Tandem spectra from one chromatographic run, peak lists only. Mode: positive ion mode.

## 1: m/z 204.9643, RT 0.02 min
m/z 84.9600; I=25 / 98.9864; I=6 / 121.1017; I=7 / 144.9930; I=14 / 145.9660; I=6 / 163.0034; I=29 / 164.0403; I=6 / 172.9466; I=9 / 172.9865; I=7 / 175.0023; I=7 / 176.9805; I=12 / 177.9564; I=15 / 186.9328; I=6 / 186.9667; I=7 / 186.9995; I=8 / 190.9961; I=100 / 191.9736; I=7 / 192.9655; I=7

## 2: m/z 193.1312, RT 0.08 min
m/z 84.9595; I=64 / 100.9910; I=44 / 116.9748; I=40 / 128.9852; I=23 / 132.9717; I=64 / 135.0440; I=100 / 136.9530; I=27 / 146.9678; I=53 / 146.9969; I=58 / 147.9672; I=33 / 160.9638; I=35 / 164.9803; I=84 / 165.0090; I=93 / 174.9911; I=34 / 178.9582; I=83 / 179.9565; I=29 / 183.0193; I=37 / 193.1279; I=61

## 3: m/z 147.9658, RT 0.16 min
m/z 84.9596; I=100 / 88.9521; I=2 / 97.0074; I=6 / 102.9701; I=19 / 103.9391; I=2 / 106.9919; I=4 / 111.0233; I=14 / 120.9802; I=4 / 121.0100; I=2 / 121.0278; I=9 / 121.9505; I=3 / 125.0027; I=11 / 139.0188; I=4

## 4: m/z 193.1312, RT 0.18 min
m/z 84.9598; I=72 / 90.9482; I=35 / 100.9912; I=41 / 116.9751; I=43 / 132.9729; I=68 / 135.0442; I=88 / 146.9679; I=58 / 146.9977; I=42 / 147.9678; I=28 / 150.9799; I=32 / 160.9638; I=34 / 164.9828; I=78 / 165.0079; I=100 / 165.9774; I=22 / 174.9914; I=42 / 178.9595; I=90 / 179.9565; I=24 / 183.0188; I=30

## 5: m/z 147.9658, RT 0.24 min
m/z 84.9596; I=100 / 88.9526; I=3 / 97.0076; I=4 / 102.9698; I=19 / 103.9388; I=2 / 106.9918; I=5 / 111.0233; I=14 / 120.9805; I=5 / 121.0099; I=2 / 121.0272; I=8 / 121.9496; I=2 / 125.0024; I=9 / 130.0295; I=3 / 139.0196; I=3

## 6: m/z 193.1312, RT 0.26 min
m/z 84.9600; I=67 / 90.9478; I=25 / 100.9911; I=31 / 116.9745; I=38 / 118.9426; I=20 / 128.9861; I=19 / 132.9709; I=63 / 135.0434; I=75 / 136.9532; I=19 / 146.9677; I=35 / 146.9972; I=35 / 147.9665; I=26 / 160.9636; I=32 / 164.9803; I=71 / 165.0080; I=100 / 174.9919; I=37 / 178.9591; I=77 / 183.0171; I=44

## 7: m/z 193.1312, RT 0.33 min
m/z 84.9598; I=80 / 90.9480; I=34 / 100.9914; I=45 / 116.9765; I=48 / 132.9725; I=69 / 135.0441; I=77 / 146.9688; I=52 / 146.9973; I=51 / 147.9666; I=31 / 150.9796; I=29 / 160.9643; I=38 / 164.9795; I=87 / 165.0108; I=79 / 174.9915; I=42 / 178.9595; I=100 / 179.9566; I=35 / 183.0192; I=38 / 193.1281; I=59

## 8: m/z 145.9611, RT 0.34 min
m/z 84.9597; I=100 / 88.0755; I=2 / 88.9522; I=3 / 97.0075; I=6 / 102.9699; I=18 / 103.9394; I=3 / 106.9919; I=5 / 111.0231; I=14 / 120.9803; I=7 / 121.0093; I=3 / 121.0267; I=9 / 121.9499; I=3 / 125.0025; I=10 / 130.0291; I=3 / 131.0487; I=2 / 139.0187; I=3

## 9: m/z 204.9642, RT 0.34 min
m/z 84.9596; I=29 / 98.9868; I=7 / 102.9704; I=5 / 121.1002; I=6 / 144.9922; I=12 / 158.9975; I=6 / 163.0027; I=33 / 172.9433; I=10 / 172.9869; I=10 / 175.0014; I=9 / 176.9768; I=6 / 177.9574; I=13 / 186.9308; I=6 / 186.9640; I=10 / 186.9994; I=9 / 190.9960; I=100 / 191.9706; I=5 / 192.9632; I=8

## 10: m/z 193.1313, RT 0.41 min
m/z 84.9596; I=82 / 90.9475; I=31 / 100.9910; I=52 / 116.9756; I=49 / 132.9719; I=74 / 135.0439; I=80 / 136.9526; I=25 / 146.9679; I=43 / 146.9966; I=45 / 147.9666; I=26 / 150.9775; I=34 / 160.9670; I=45 / 164.9807; I=86 / 165.0080; I=100 / 174.9903; I=38 / 178.9584; I=93 / 183.0172; I=41 / 193.1276; I=66

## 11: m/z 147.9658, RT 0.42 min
m/z 84.9597; I=100 / 97.0078; I=5 / 102.9701; I=18 / 103.9392; I=3 / 106.9924; I=5 / 111.0233; I=14 / 120.9813; I=4 / 121.0089; I=3 / 121.0286; I=9 / 121.9496; I=2 / 125.0030; I=10 / 130.0291; I=3 / 139.0180; I=3

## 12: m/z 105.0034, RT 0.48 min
m/z 68.9823; I=100 / 69.9831; I=5 / 86.9928; I=77 / 87.9935; I=5 / 105.0032; I=29

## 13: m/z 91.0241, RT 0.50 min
m/z 58.9983; I=6 / 72.9372; I=100 / 77.0089; I=4 / 80.0010; I=3

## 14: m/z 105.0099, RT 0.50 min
m/z 68.9821; I=100 / 69.9831; I=6 / 86.9926; I=77 / 87.9934; I=6

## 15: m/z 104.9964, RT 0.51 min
m/z 68.9822; I=100 / 69.9830; I=4 / 86.9927; I=96 / 87.9938; I=5

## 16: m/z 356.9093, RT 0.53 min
m/z 90.9767; I=98 / 220.9344; I=100 / 288.9215; I=54

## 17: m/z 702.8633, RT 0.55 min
m/z 90.9766; I=42 / 158.9639; I=46 / 226.9511; I=100 / 294.9384; I=7 / 362.9260; I=29 / 430.9135; I=12

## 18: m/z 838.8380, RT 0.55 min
m/z 90.9766; I=36 / 158.9640; I=46 / 226.9511; I=100 / 227.9544; I=2 / 294.9388; I=6 / 362.9260; I=33 / 430.9133; I=35 / 498.9013; I=6 / 566.8870; I=2

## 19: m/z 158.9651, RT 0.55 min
m/z 90.9766; I=100 / 91.9799; I=89 / 92.9809; I=16

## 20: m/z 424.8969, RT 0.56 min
m/z 69.0044; I=2 / 80.9479; I=3 / 82.9449; I=13 / 90.9765; I=100 / 92.9807; I=4 / 158.9637; I=16 / 160.9682; I=4 / 186.9112; I=3 / 201.1339; I=2 / 218.9203; I=11 / 220.9340; I=81 / 226.9506; I=12 / 228.9567; I=8 / 254.8943; I=3 / 265.1635; I=2 / 288.9214; I=58 / 350.8322; I=3 / 368.8438; I=4

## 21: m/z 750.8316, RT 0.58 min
m/z 80.9479; I=95 / 82.9450; I=21 / 90.9765; I=31 / 96.9218; I=43 / 98.9191; I=23 / 112.8957; I=18 / 158.9635; I=15 / 196.8651; I=28 / 198.8622; I=16 / 206.8938; I=30 / 216.9226; I=46 / 226.9516; I=21 / 244.8710; I=33 / 254.8239; I=33 / 256.8202; I=30 / 283.0696; I=100 / 302.8286; I=21 / 304.8261; I=16

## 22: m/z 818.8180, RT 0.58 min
m/z 80.9479; I=3 / 96.9219; I=6 / 98.9190; I=3 / 112.8959; I=6 / 114.8938; I=4 / 261.0873; I=14 / 277.0606; I=3 / 283.0694; I=100 / 284.0713; I=10 / 285.0644; I=7 / 299.0435; I=19 / 543.1453; I=2

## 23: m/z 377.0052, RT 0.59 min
m/z 164.9299; I=5 / 261.0875; I=67 / 262.0894; I=2 / 283.0694; I=100 / 284.0721; I=4 / 341.0274; I=12

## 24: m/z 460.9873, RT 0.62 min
m/z 164.9298; I=33 / 244.8701; I=3 / 283.0693; I=100 / 284.0700; I=6 / 288.8594; I=2 / 425.0097; I=17

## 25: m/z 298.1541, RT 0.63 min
m/z 60.0555; I=10 / 60.0813; I=7 / 61.0108; I=3 / 97.0289; I=2 / 136.0380; I=4 / 136.0618; I=81 / 145.0307; I=3 / 152.9595; I=7 / 163.0426; I=3 / 164.9299; I=100 / 178.0084; I=17 / 180.9041; I=22 / 182.9003; I=3 / 199.9893; I=12 / 216.7622; I=4 / 239.1045; I=15 / 255.0381; I=11 / 256.8631; I=4

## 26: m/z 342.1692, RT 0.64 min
m/z 85.0287; I=3 / 87.0443; I=3 / 104.0703; I=13 / 131.1184; I=2 / 164.9297; I=100 / 186.9121; I=20 / 204.9223; I=3 / 239.1057; I=87 / 240.1096; I=2 / 244.8700; I=3 / 246.8680; I=4 / 266.8763; I=8 / 283.0697; I=42 / 284.0723; I=23 / 284.8864; I=9 / 285.0688; I=7 / 288.8599; I=48 / 306.8669; I=37

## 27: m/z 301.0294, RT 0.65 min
m/z 164.9287; I=9 / 180.8532; I=2 / 180.9009; I=71 / 182.9013; I=4 / 198.9855; I=6 / 203.0070; I=2 / 203.0525; I=100 / 203.0963; I=3 / 203.1167; I=2 / 240.9073; I=3 / 257.0343; I=4 / 258.8615; I=3 / 282.8463; I=12 / 283.0710; I=16

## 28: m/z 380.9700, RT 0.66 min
m/z 80.9479; I=7 / 82.9449; I=7 / 142.9483; I=5 / 164.9300; I=100 / 200.8590; I=2 / 200.9064; I=3 / 203.0525; I=7 / 261.0877; I=22 / 283.0697; I=35

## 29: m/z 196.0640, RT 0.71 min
m/z 80.9478; I=100 / 90.9477; I=3 / 98.0962; I=2 / 98.9841; I=22 / 105.9347; I=6 / 123.9454; I=3 / 149.9611; I=7 / 163.9407; I=4 / 167.9717; I=4 / 181.9512; I=3 / 196.0620; I=22

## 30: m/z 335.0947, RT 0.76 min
m/z 80.9480; I=29 / 82.9452; I=10 / 96.9222; I=7 / 97.0292; I=5 / 98.9193; I=7 / 123.0558; I=18 / 164.9221; I=7 / 180.9031; I=19 / 214.8933; I=18 / 214.9623; I=10 / 256.8657; I=14 / 256.9718; I=7 / 258.8617; I=8 / 277.0529; I=98 / 295.0634; I=100 / 298.8116; I=9 / 317.0512; I=26 / 335.0968; I=88

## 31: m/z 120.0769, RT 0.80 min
m/z 58.0654; I=2 / 61.0398; I=11 / 84.9597; I=100 / 97.0072; I=2 / 102.0915; I=6 / 102.9702; I=18 / 111.0232; I=4

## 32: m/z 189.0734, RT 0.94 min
m/z 82.9421; I=8 / 90.9476; I=6 / 100.9535; I=5 / 116.0539; I=4 / 118.9632; I=13 / 126.0916; I=9 / 132.9785; I=6 / 133.9499; I=7 / 142.9385; I=7 / 146.9944; I=14 / 147.0185; I=4 / 156.9777; I=6 / 161.9822; I=11 / 170.9143; I=27 / 170.9898; I=12 / 174.9892; I=50 / 175.9615; I=5 / 189.0731; I=100

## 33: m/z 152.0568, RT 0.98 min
m/z 84.9596; I=100 / 102.9701; I=18 / 104.9480; I=3 / 105.9651; I=2 / 106.9632; I=2 / 116.9856; I=2 / 120.9807; I=5 / 134.9958; I=3 / 152.0562; I=15

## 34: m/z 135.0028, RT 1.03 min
m/z 84.9595; I=100 / 87.0992; I=10 / 102.9697; I=9 / 135.0018; I=5

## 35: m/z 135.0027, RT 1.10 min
m/z 52.0551; I=4 / 53.9550; I=4 / 84.9595; I=100 / 102.9701; I=5

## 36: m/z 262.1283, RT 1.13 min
m/z 72.0807; I=20 / 84.0810; I=9 / 84.9598; I=5 / 97.0289; I=9 / 102.0915; I=6 / 118.0859; I=28 / 127.0392; I=11 / 130.0861; I=21 / 143.0589; I=7 / 161.0683; I=7 / 164.9229; I=11 / 196.0967; I=6 / 198.1120; I=24 / 215.9125; I=6 / 216.1230; I=72 / 234.1349; I=9 / 244.1176; I=64 / 262.1307; I=100

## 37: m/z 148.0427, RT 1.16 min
m/z 78.9974; I=3 / 84.0445; I=3 / 84.9596; I=100 / 97.0077; I=6 / 102.9698; I=19 / 106.9921; I=6 / 111.0229; I=20 / 120.9816; I=6 / 121.0087; I=3 / 121.0270; I=10 / 125.0024; I=14 / 139.0188; I=5 / 148.0391; I=39

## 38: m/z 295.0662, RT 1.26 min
m/z 68.9228; I=5 / 112.0533; I=5 / 140.9900; I=6 / 159.0275; I=100 / 205.0012; I=5 / 208.8846; I=12 / 216.8921; I=5 / 218.8684; I=24 / 220.8830; I=7 / 226.8908; I=10 / 234.8997; I=11 / 248.9933; I=6 / 263.9050; I=21 / 277.0551; I=24 / 277.9179; I=11 / 280.8839; I=8 / 281.9120; I=6 / 295.0646; I=19

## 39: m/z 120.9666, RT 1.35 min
m/z 84.9596; I=100 / 93.0446; I=11 / 102.9693; I=4

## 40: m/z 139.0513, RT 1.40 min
m/z 58.9930; I=3 / 71.0471; I=4 / 74.0964; I=100 / 84.0800; I=4 / 90.9030; I=8 / 93.9356; I=6 / 95.0847; I=5 / 96.0777; I=7 / 99.0031; I=5 / 112.9669; I=5 / 113.0192; I=24 / 114.0890; I=18 / 116.9664; I=11 / 122.0430; I=88 / 129.9859; I=5 / 130.9815; I=13

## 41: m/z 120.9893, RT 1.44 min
m/z 84.9596; I=100 / 93.0447; I=4 / 102.9702; I=14 / 111.0231; I=3

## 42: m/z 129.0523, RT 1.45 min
m/z 84.0441; I=100 / 84.0806; I=6 / 114.9701; I=5 / 115.0152; I=12 / 129.0529; I=13

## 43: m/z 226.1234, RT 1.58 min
m/z 90.9764; I=16 / 134.0904; I=20 / 135.0967; I=8 / 136.0695; I=12 / 144.9979; I=5 / 161.1016; I=8 / 162.0842; I=38 / 162.1068; I=4 / 163.0915; I=14 / 179.1115; I=50 / 180.1178; I=100 / 181.1224; I=5 / 181.9182; I=7 / 199.0081; I=4 / 199.9280; I=4 / 208.9609; I=10 / 212.9640; I=10 / 226.1222; I=32

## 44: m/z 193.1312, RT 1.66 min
m/z 84.9594; I=71 / 90.9474; I=23 / 100.9912; I=45 / 116.9743; I=36 / 128.9856; I=20 / 132.9723; I=67 / 135.0439; I=100 / 146.9673; I=51 / 146.9963; I=52 / 148.9638; I=28 / 150.9782; I=31 / 160.9634; I=38 / 164.9829; I=71 / 165.0085; I=91 / 174.9899; I=42 / 178.9590; I=74 / 179.9550; I=21 / 183.0179; I=46

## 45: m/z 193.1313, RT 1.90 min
m/z 56.9646; I=16 / 84.9597; I=48 / 90.9467; I=19 / 100.9905; I=26 / 116.9742; I=22 / 132.9685; I=48 / 135.0440; I=100 / 146.9679; I=33 / 146.9961; I=38 / 148.9646; I=17 / 150.9789; I=19 / 160.9668; I=36 / 164.9801; I=47 / 165.0085; I=65 / 174.9903; I=29 / 178.9582; I=52 / 183.0167; I=26 / 193.1277; I=29

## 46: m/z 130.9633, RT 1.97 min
m/z 84.9597; I=24 / 86.0963; I=100 / 102.9697; I=5 / 116.9649; I=2

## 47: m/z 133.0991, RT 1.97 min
m/z 56.9425; I=31 / 58.0644; I=2 / 72.9372; I=22 / 74.9528; I=17 / 86.0965; I=28 / 86.9532; I=7 / 87.1002; I=100 / 88.0210; I=2 / 88.9320; I=5 / 88.9687; I=11 / 89.9393; I=3 / 90.9479; I=34 / 100.9330; I=3 / 102.9479; I=9 / 104.9635; I=41 / 108.9591; I=4 / 118.9431; I=15 / 122.9742; I=10

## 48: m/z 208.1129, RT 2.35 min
m/z 84.9594; I=5 / 90.9475; I=1 / 135.0965; I=8 / 144.9580; I=1 / 160.9376; I=2 / 161.1017; I=6 / 162.0780; I=3 / 162.1076; I=57 / 162.9696; I=2 / 163.0010; I=3 / 163.1107; I=3 / 178.9480; I=4 / 189.0972; I=2 / 190.9486; I=7 / 190.9955; I=6 / 208.1125; I=100

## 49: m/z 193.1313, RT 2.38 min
m/z 84.9598; I=56 / 100.9906; I=27 / 116.9756; I=42 / 128.9855; I=20 / 132.9711; I=93 / 135.0440; I=100 / 146.9675; I=46 / 146.9965; I=36 / 147.9664; I=20 / 150.9782; I=25 / 160.9667; I=51 / 164.9801; I=62 / 165.0080; I=72 / 174.9913; I=28 / 178.9583; I=53 / 178.9727; I=41 / 183.0178; I=25 / 193.1288; I=35

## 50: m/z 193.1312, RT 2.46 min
m/z 84.9597; I=45 / 100.9906; I=23 / 116.9754; I=35 / 132.9712; I=67 / 135.0441; I=100 / 146.9691; I=24 / 146.9978; I=19 / 147.9669; I=18 / 148.9651; I=13 / 150.9822; I=25 / 160.9663; I=38 / 164.9824; I=36 / 165.0080; I=47 / 174.9920; I=16 / 178.9604; I=43 / 178.9720; I=36 / 183.0183; I=19 / 193.1298; I=17

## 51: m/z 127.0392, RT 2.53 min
m/z 80.9925; I=3 / 81.0329; I=3 / 81.0699; I=4 / 82.0652; I=5 / 95.0086; I=5 / 97.0067; I=4 / 99.0033; I=22 / 109.0280; I=8 / 110.0243; I=3 / 111.0234; I=5 / 113.0188; I=100 / 127.0356; I=61

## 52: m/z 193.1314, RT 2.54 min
m/z 84.9596; I=44 / 100.9908; I=20 / 116.9757; I=45 / 132.9711; I=76 / 135.0439; I=100 / 136.9526; I=16 / 146.9678; I=32 / 146.9956; I=26 / 147.9658; I=21 / 148.9640; I=23 / 150.9813; I=27 / 160.9660; I=44 / 164.9793; I=41 / 165.0077; I=38 / 174.9895; I=18 / 178.9732; I=49 / 183.0173; I=16 / 193.1279; I=30

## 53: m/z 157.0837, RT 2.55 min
m/z 84.9596; I=63 / 88.9525; I=100 / 91.9398; I=20 / 92.9004; I=13 / 92.9485; I=21 / 102.9701; I=22 / 106.9629; I=18 / 112.9659; I=33 / 114.9709; I=27 / 115.9700; I=17 / 120.9806; I=11 / 128.9862; I=41 / 129.9853; I=26 / 138.9522; I=15 / 142.9375; I=11 / 143.0013; I=27 / 144.0011; I=21 / 157.0853; I=15

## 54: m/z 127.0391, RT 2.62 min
m/z 81.0337; I=3 / 81.0694; I=3 / 82.0649; I=4 / 95.0078; I=4 / 97.0080; I=3 / 99.0033; I=22 / 109.0275; I=6 / 109.0643; I=2 / 111.0228; I=4 / 113.0188; I=100 / 127.0353; I=52

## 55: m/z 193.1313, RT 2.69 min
m/z 58.0650; I=12 / 84.9594; I=21 / 100.9907; I=10 / 105.9579; I=12 / 116.9751; I=34 / 132.9712; I=58 / 135.0440; I=100 / 146.9676; I=20 / 146.9960; I=13 / 147.9647; I=15 / 148.9641; I=16 / 150.9825; I=19 / 160.9663; I=31 / 164.9809; I=26 / 165.0076; I=25 / 165.9757; I=13 / 178.9729; I=39 / 193.1287; I=15

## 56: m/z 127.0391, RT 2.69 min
m/z 57.0448; I=2 / 80.9924; I=3 / 81.0695; I=4 / 82.0647; I=3 / 84.0432; I=5 / 95.0077; I=6 / 97.0069; I=3 / 99.0032; I=21 / 109.0268; I=7 / 111.0223; I=5 / 113.0187; I=100 / 127.0352; I=54

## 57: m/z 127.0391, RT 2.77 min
m/z 57.0446; I=3 / 80.9922; I=3 / 81.0691; I=2 / 82.0645; I=5 / 95.0074; I=7 / 97.0069; I=4 / 99.0032; I=22 / 109.0268; I=5 / 111.0224; I=6 / 113.0188; I=100 / 113.0454; I=2 / 125.0375; I=2

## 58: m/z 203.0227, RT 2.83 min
m/z 56.9650; I=5 / 84.9592; I=5 / 86.0962; I=11 / 102.0913; I=3 / 144.9962; I=3 / 152.9848; I=5 / 154.9951; I=2 / 156.9722; I=2 / 170.9945; I=29 / 173.0053; I=4 / 174.9858; I=7 / 184.9708; I=3 / 185.0007; I=9 / 185.9274; I=2 / 188.9252; I=4 / 189.0037; I=100

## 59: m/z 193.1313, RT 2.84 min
m/z 58.0654; I=18 / 84.9602; I=21 / 90.9481; I=15 / 100.9907; I=11 / 105.9587; I=13 / 116.9761; I=27 / 132.9713; I=64 / 135.0440; I=100 / 146.9674; I=20 / 146.9962; I=11 / 147.9650; I=20 / 148.9647; I=15 / 150.9819; I=20 / 160.9657; I=34 / 164.9801; I=26 / 165.0070; I=22 / 178.9726; I=41 / 193.1290; I=17

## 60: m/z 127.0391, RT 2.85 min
m/z 80.9923; I=4 / 81.0325; I=2 / 81.0701; I=2 / 82.0648; I=3 / 95.0079; I=6 / 99.0034; I=22 / 100.0760; I=2 / 109.0280; I=4 / 111.0220; I=4 / 113.0189; I=100 / 127.0353; I=57

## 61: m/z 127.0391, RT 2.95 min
m/z 57.0445; I=3 / 78.9968; I=2 / 80.9922; I=3 / 82.0645; I=3 / 95.0077; I=5 / 97.0083; I=3 / 99.0033; I=18 / 109.0274; I=5 / 111.0226; I=4 / 113.0188; I=100

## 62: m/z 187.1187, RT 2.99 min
m/z 82.9422; I=14 / 86.0963; I=77 / 92.9503; I=8 / 108.9411; I=8 / 116.0525; I=8 / 116.9667; I=7 / 118.9629; I=29 / 132.9781; I=12 / 133.9510; I=11 / 142.9388; I=14 / 143.9732; I=10 / 144.9979; I=8 / 146.9951; I=32 / 156.9795; I=10 / 161.9820; I=28 / 170.9900; I=21 / 174.9899; I=100 / 175.9620; I=8

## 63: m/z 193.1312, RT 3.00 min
m/z 58.0654; I=18 / 72.9370; I=15 / 84.9596; I=22 / 90.9477; I=19 / 103.9393; I=14 / 116.9760; I=38 / 132.9720; I=73 / 135.0439; I=100 / 146.9678; I=23 / 147.9658; I=23 / 148.9647; I=19 / 150.9820; I=25 / 160.9653; I=41 / 164.9808; I=29 / 165.0076; I=25 / 165.9767; I=16 / 178.9727; I=51 / 193.1306; I=24

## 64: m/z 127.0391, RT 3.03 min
m/z 57.0445; I=3 / 80.9923; I=3 / 81.0694; I=3 / 82.0643; I=3 / 95.0078; I=5 / 97.0065; I=4 / 99.0034; I=19 / 109.0268; I=5 / 111.0223; I=6 / 113.0189; I=100

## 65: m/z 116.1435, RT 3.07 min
m/z 70.0651; I=2 / 71.9521; I=3 / 74.0964; I=4 / 84.9596; I=100 / 88.0759; I=2 / 102.9701; I=17 / 116.1433; I=14

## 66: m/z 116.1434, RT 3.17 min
m/z 70.0651; I=2 / 71.9518; I=3 / 74.0963; I=4 / 84.9596; I=100 / 88.0756; I=2 / 102.9701; I=18 / 116.1433; I=15

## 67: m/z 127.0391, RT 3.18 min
m/z 57.0447; I=2 / 80.9923; I=3 / 81.0697; I=2 / 82.0648; I=3 / 95.0078; I=6 / 97.0072; I=3 / 99.0031; I=21 / 109.0269; I=4 / 111.0226; I=4 / 113.0188; I=100

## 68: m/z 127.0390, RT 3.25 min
m/z 80.9920; I=3 / 82.0647; I=3 / 95.0081; I=6 / 97.0071; I=4 / 99.0028; I=21 / 109.0278; I=3 / 111.0230; I=5 / 113.0187; I=100 / 127.0352; I=58

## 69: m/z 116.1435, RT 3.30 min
m/z 71.9519; I=3 / 74.0963; I=3 / 84.9596; I=100 / 88.0755; I=2 / 102.9701; I=16 / 116.1433; I=11

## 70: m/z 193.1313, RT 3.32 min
m/z 72.9369; I=29 / 84.9594; I=29 / 90.9475; I=36 / 103.9393; I=21 / 105.9579; I=22 / 116.9766; I=65 / 132.9732; I=99 / 135.0439; I=100 / 146.9679; I=29 / 147.9658; I=53 / 148.9636; I=28 / 150.9762; I=39 / 160.9656; I=70 / 164.9810; I=42 / 165.0069; I=29 / 165.9755; I=27 / 178.9706; I=74 / 193.1327; I=29

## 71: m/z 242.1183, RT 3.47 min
m/z 55.9345; I=6 / 84.9595; I=6 / 141.1068; I=9 / 179.0854; I=5 / 183.9119; I=100 / 184.9127; I=6 / 185.9266; I=5 / 196.9207; I=15 / 197.0946; I=8 / 201.9224; I=61 / 202.9247; I=5 / 203.9372; I=13 / 209.9260; I=5 / 213.9225; I=6 / 214.9310; I=13 / 219.9332; I=22 / 227.9378; I=49 / 229.9166; I=17

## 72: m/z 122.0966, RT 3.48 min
m/z 56.0499; I=5 / 72.9371; I=9 / 79.0543; I=7 / 85.9634; I=6 / 95.0489; I=10 / 104.0702; I=5 / 104.9646; I=5 / 105.0339; I=12 / 122.0967; I=100

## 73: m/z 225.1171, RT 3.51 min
m/z 84.9590; I=7 / 134.0908; I=11 / 135.0630; I=3 / 136.0688; I=3 / 161.0759; I=5 / 161.1017; I=7 / 162.0849; I=22 / 179.1115; I=100 / 179.1481; I=4 / 180.1142; I=3 / 181.9167; I=3 / 194.9591; I=6 / 206.9618; I=3 / 208.0908; I=4 / 210.9506; I=6 / 225.1169; I=45

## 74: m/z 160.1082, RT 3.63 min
m/z 80.9451; I=3 / 92.9496; I=3 / 96.9378; I=6 / 98.9587; I=3 / 100.0756; I=100 / 114.9479; I=3 / 114.9645; I=4 / 115.0146; I=3 / 116.9658; I=7 / 117.9657; I=4 / 130.9814; I=5 / 131.9820; I=6 / 132.9565; I=6 / 132.9813; I=3 / 144.9979; I=3 / 145.9978; I=9 / 146.9731; I=3 / 146.9953; I=16

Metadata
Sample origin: Mus musculus
Instrument: Q Exactive HF
This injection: material: pancreatic islets
Title: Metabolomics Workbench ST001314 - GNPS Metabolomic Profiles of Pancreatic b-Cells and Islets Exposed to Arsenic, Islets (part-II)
